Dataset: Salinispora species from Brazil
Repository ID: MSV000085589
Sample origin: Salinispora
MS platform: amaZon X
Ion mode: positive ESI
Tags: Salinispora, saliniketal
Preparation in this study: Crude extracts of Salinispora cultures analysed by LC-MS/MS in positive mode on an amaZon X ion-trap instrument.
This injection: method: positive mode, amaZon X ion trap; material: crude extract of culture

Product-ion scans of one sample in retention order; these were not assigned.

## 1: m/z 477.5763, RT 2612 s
378.218:3 377.140:11 338.148:14 337.113:100 262.100:2 243.060:7 217.067:2 215.025:13

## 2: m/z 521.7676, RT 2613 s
502.305:1 477.343:2 436.188:1 422.142:3 421.226:18 383.160:1 382.175:13 381.176:93 335.112:3 319.213:1 317.225:2 298.333:100 296.326:5 288.122:2 287.094:10 275.086:1 271.097:2 270.310:82 268.309:2 260.121:2 259.076:8 244.097:3 243.102:19 230.068:2 227.016:2 215.053:7 200.111:2

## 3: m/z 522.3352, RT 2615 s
421.153:8 383.223:1 382.125:6 381.167:33 299.318:24 298.338:100 296.367:3 288.028:1 287.174:3 271.306:10 270.302:83 261.101:2 259.143:2 243.063:9 227.086:2

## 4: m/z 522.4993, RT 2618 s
506.526:1 422.190:2 421.183:4 409.242:2 382.167:10 381.155:32 348.153:2 299.339:16 298.327:100 296.210:2 287.117:2 270.305:88 268.223:5 259.149:2 243.095:7 200.052:2

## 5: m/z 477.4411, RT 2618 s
447.401:1 379.159:1 378.143:4 377.191:15 338.138:16 337.147:100 243.120:4 215.089:7

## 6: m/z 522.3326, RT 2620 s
437.274:1 435.217:1 422.163:3 421.193:6 382.167:8 381.156:34 299.333:18 298.311:100 296.333:4 287.057:4 271.254:4 270.286:70 260.148:1 259.068:1 244.029:3 243.138:12

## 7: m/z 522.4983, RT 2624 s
504.523:3 422.248:2 421.178:5 382.171:17 381.190:21 299.331:8 298.961:1 298.337:100 296.230:2 287.093:4 274.179:2 271.294:7 270.273:99 268.294:3 267.836:2 259.028:2 244.075:3 243.122:6 227.139:2 215.054:1 213.992:1

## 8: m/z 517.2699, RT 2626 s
501.336:2 500.363:13 499.341:100 498.992:4 474.367:2 473.180:1 457.991:2 430.242:4 418.242:4 417.773:3 395.180:5 361.273:2 360.117:11 359.161:38 350.117:3 349.178:7 311.211:2 305.214:12 301.178:1 253.147:2 243.117:3 221.054:3

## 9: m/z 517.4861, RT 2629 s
508.304:2 507.836:2 501.343:3 500.359:25 499.325:100 481.149:2 473.330:7 457.319:1 412.398:1 395.180:3 378.682:6 361.179:1 359.214:14 350.214:4 349.209:2 347.190:3 321.188:5 316.273:1 306.313:1 306.126:2 305.179:2 283.086:4 272.054:3 271.148:2 265.110:6 252.900:1 234.992:3 232.132:5

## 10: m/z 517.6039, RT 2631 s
508.836:1 508.275:3 501.374:9 500.362:32 499.350:100 479.274:2 474.383:3 473.445:8 455.329:4 417.805:4 417.232:9 415.933:7 373.211:2 361.209:1 360.230:6 359.122:29 350.180:1 349.228:12 334.086:6 305.180:3

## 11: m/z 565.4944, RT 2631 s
480.350:2 479.307:4 467.098:1 466.253:29 465.272:100 428.213:3 426.200:13 425.201:77 405.156:1 391.149:1 360.149:1 347.196:2 331.134:12 319.180:3 304.086:2 303.137:12 288.165:2 287.097:31 273.150:3 272.106:3 271.124:10 260.067:3 259.236:2 243.108:11 227.170:4 215.045:5 200.042:3

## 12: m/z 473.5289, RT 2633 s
464.836:100 464.303:82 457.267:22 456.321:56 455.371:54 454.305:11 429.323:10 373.128:52 360.211:18 341.242:6 337.148:14 323.211:9 316.172:8 315.288:27 305.085:23 289.211:12 271.177:5 261.148:12 253.993:35 232.055:32

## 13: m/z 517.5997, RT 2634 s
501.387:5 500.385:100 499.339:71 488.275:11 473.321:6 472.274:4 470.399:3 463.274:8 457.366:3 449.367:3 417.236:8 385.293:7 367.367:2 361.138:7 360.153:19 359.181:6 351.211:4 350.211:3 349.171:20 334.055:2 306.210:5 287.149:3 272.961:3 262.117:2 261.054:2 238.148:2 222.148:2 216.992:3

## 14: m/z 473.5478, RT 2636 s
464.788:67 464.400:16 464.202:21 456.372:58 455.338:100 430.336:12 429.296:20 427.399:9 426.082:4 411.367:9 399.023:10 393.210:4 385.115:2 374.242:8 373.199:71 368.304:5 367.180:34 331.143:1 329.085:3 319.141:2 318.054:11 316.086:14 315.186:25 314.946:18 305.154:40 254.148:15 219.117:10 216.991:8

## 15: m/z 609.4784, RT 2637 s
524.242:3 523.205:4 510.259:17 509.255:97 495.300:8 470.240:13 469.247:100 453.274:3 375.184:24 349.206:5 347.138:17 332.191:6 331.131:68 315.124:11 303.091:9 287.112:21 273.156:5 272.154:3 271.128:27 259.120:8 257.099:15 243.129:34 229.084:5 227.148:8 215.177:3 214.980:11 214.035:4 213.072:3

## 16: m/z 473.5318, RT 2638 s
464.314:33 463.742:18 457.210:6 456.321:61 455.320:100 439.245:11 431.211:6 429.336:29 385.242:9 376.242:5 373.679:6 373.151:38 350.240:2 346.023:7 341.273:12 316.065:22 315.164:48 305.100:20 236.087:3 216.961:2

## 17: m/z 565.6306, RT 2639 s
562.299:2 479.381:4 467.232:3 466.239:19 465.745:1 465.238:64 452.220:1 429.211:2 428.293:15 427.257:6 426.205:13 425.200:100 332.191:2 331.151:12 319.107:1 318.194:1 305.140:2 303.142:9 288.140:2 287.136:37 272.166:2 271.127:16 259.059:3 243.115:5 229.124:2 227.060:5 215.023:8 200.167:2

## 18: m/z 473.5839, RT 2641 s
464.748:56 464.261:23 457.261:24 456.295:78 455.310:100 429.424:20 418.148:9 417.182:7 399.246:7 373.692:18 349.211:17 333.179:29 316.142:15 315.088:25 306.055:11 305.078:42 254.055:22 232.085:4

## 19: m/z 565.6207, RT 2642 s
548.273:3 479.232:6 466.210:20 465.260:99 429.294:3 428.252:10 427.226:3 426.195:32 425.216:100 384.024:3 332.174:3 331.168:23 320.273:2 305.138:2 304.161:3 303.168:9 298.367:4 288.108:9 287.117:50 274.134:3 273.201:2 272.120:3 271.137:23 259.065:6 243.121:11 227.107:10 215.084:11 213.127:3

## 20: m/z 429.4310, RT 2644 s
420.263:100 412.483:17 412.252:56 411.367:16 385.210:10 368.111:2 347.016:25 271.086:17 263.116:10 261.157:50

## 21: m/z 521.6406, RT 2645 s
465.142:2 435.318:1 435.165:3 422.172:8 421.185:47 408.086:1 382.180:15 381.171:100 336.210:1 317.093:5 298.363:6 287.124:8 270.263:1 259.084:7 245.148:1 244.076:3 243.080:26 231.023:2 214.924:2 214.056:2

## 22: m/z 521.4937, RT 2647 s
504.118:1 435.023:1 422.201:12 421.175:43 408.092:2 407.138:1 383.273:2 382.187:15 381.779:1 381.180:100 317.153:2 298.316:3 287.119:12 270.339:3 259.057:8 244.060:3 243.091:22 227.100:4 215.078:2 200.082:2

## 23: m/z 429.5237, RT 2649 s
412.267:96 411.242:21 391.292:4 385.365:17 370.271:7 367.117:62 347.289:22 347.090:39 271.240:100

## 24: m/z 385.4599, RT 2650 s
369.211:42 368.335:36 367.923:18 367.241:20 327.086:44 228.065:33 219.242:100 217.211:27

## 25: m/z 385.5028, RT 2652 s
367.148:58 329.023:15 316.992:49 264.022:17 228.020:12 227.086:100 217.141:5

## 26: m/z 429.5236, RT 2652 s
420.739:11 420.321:9 412.302:64 411.325:100 393.266:10 382.868:7 355.991:3 349.142:1 330.148:28 329.651:2 329.144:72 327.335:3 314.053:3 301.211:5 272.127:51 271.126:62 261.054:2 210.023:15

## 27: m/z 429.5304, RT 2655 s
421.273:7 420.779:16 420.305:16 412.297:100 411.268:35 399.055:8 397.272:2 393.223:14 373.211:23 347.117:9 329.143:31 284.273:9 272.042:48 271.122:31 261.080:50 256.086:11 239.115:2

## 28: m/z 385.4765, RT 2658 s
367.208:16 349.239:11 324.273:11 318.179:16 285.054:18 277.993:8 255.079:3 243.210:33 227.040:100 217.058:31 213.054:15

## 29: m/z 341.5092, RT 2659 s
323.304:100

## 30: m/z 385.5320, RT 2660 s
367.300:3 366.117:22 324.367:29 285.116:15 228.186:100 227.162:16 227.066:93 218.021:7 203.080:4

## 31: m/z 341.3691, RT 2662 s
314.148:79 305.273:100 283.210:41

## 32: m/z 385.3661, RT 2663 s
368.117:17 367.433:5 367.222:80 343.148:31 329.148:33 324.281:14 281.023:13 273.867:5 227.929:8 227.072:100

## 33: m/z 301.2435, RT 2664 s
284.273:100 282.270:51 245.145:38 210.997:9

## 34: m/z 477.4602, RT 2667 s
460.255:2 458.336:2 419.330:1 391.242:2 378.191:4 377.228:13 351.153:5 338.117:11 337.150:100 333.148:2 317.148:1 291.054:1 261.023:1 245.148:2 243.038:6 215.046:8

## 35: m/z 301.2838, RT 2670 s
283.210:100 244.926:74

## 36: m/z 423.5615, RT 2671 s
414.711:2 407.378:11 405.351:3 405.118:4 387.335:2 380.930:2 376.928:2 366.197:4 363.237:10 355.116:2 354.205:16 353.188:100 340.242:2 322.178:3 316.711:2 315.179:3 300.179:2 287.054:2 283.055:3 282.086:4 241.021:1 237.116:1 234.960:4 228.086:3

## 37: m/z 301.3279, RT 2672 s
283.264:86 245.028:100

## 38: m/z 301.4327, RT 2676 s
255.242:94 245.072:33 244.954:100

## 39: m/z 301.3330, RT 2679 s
283.398:31 245.211:19 244.989:100

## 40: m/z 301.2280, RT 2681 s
245.086:100

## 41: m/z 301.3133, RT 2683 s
282.180:100

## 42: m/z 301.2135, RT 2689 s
258.055:29 246.116:14 245.038:100

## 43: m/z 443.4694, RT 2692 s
435.273:15 426.400:28 425.243:55 424.241:11 411.055:31 406.216:19 399.273:45 398.242:15 386.114:9 385.274:14 384.117:55 375.055:11 372.272:28 371.242:36 351.211:66 327.116:15 315.086:40 311.366:7 309.086:29 303.148:12 299.156:60 271.133:94 267.053:28 265.195:100 262.086:41 261.116:16 238.117:20 226.898:25

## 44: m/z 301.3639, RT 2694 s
245.065:100

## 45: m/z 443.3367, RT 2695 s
426.150:8 425.255:14 415.086:18 413.242:2 407.151:7 399.117:7 398.287:19 397.267:8 384.148:16 382.336:4 374.149:13 373.805:4 351.180:10 350.149:5 318.149:6 300.075:25 299.118:26 291.206:8 288.111:12 287.023:3 280.930:12 277.211:5 273.147:3 272.150:15 271.084:100 261.058:23 237.117:4 209.118:3

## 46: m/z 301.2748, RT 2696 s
245.070:100 244.085:16

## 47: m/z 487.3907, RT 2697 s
483.805:5 478.274:8 470.337:3 469.364:9 453.211:3 451.274:4 443.392:13 442.260:22 441.321:90 438.242:6 426.374:4 419.202:4 418.713:6 373.180:3 335.276:7 319.126:6 318.056:5 316.175:12 315.326:6 315.143:100 305.185:20 291.120:5 285.242:6 275.148:4 254.148:3 253.086:5 221.179:5 209.135:6

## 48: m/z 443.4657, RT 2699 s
435.304:6 425.336:18 407.150:5 398.242:8 397.241:31 384.116:2 383.242:4 363.273:1 355.149:7 351.269:10 330.115:1 301.059:6 300.211:7 299.125:32 291.149:8 285.055:7 276.086:5 273.022:2 272.050:26 271.079:100 261.087:7 252.961:5 213.021:2 209.117:3

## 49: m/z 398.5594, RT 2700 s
379.211:3 370.202:8 369.154:63 368.117:7 361.367:3 327.305:5 315.182:5 314.119:56 297.099:9 296.044:72 294.117:3 292.210:2 286.023:10 284.899:2 269.961:5 269.046:34 268.049:100 266.996:10 266.087:5 255.023:2 251.125:5 250.117:10 243.210:2 241.081:33 240.083:57 233.082:8 232.023:2 222.118:2

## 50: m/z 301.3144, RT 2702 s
245.024:100

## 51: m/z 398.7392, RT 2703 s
381.367:4 370.200:21 369.405:1 369.144:37 368.198:4 315.062:17 314.133:92 299.163:2 297.175:18 296.085:98 284.992:2 269.199:4 269.000:14 268.033:100 267.124:3 266.966:7 266.098:6 251.023:3 249.964:2 245.241:2 241.005:4 240.042:40 233.012:6 232.086:2 227.099:4 225.147:2 224.867:2 223.991:1
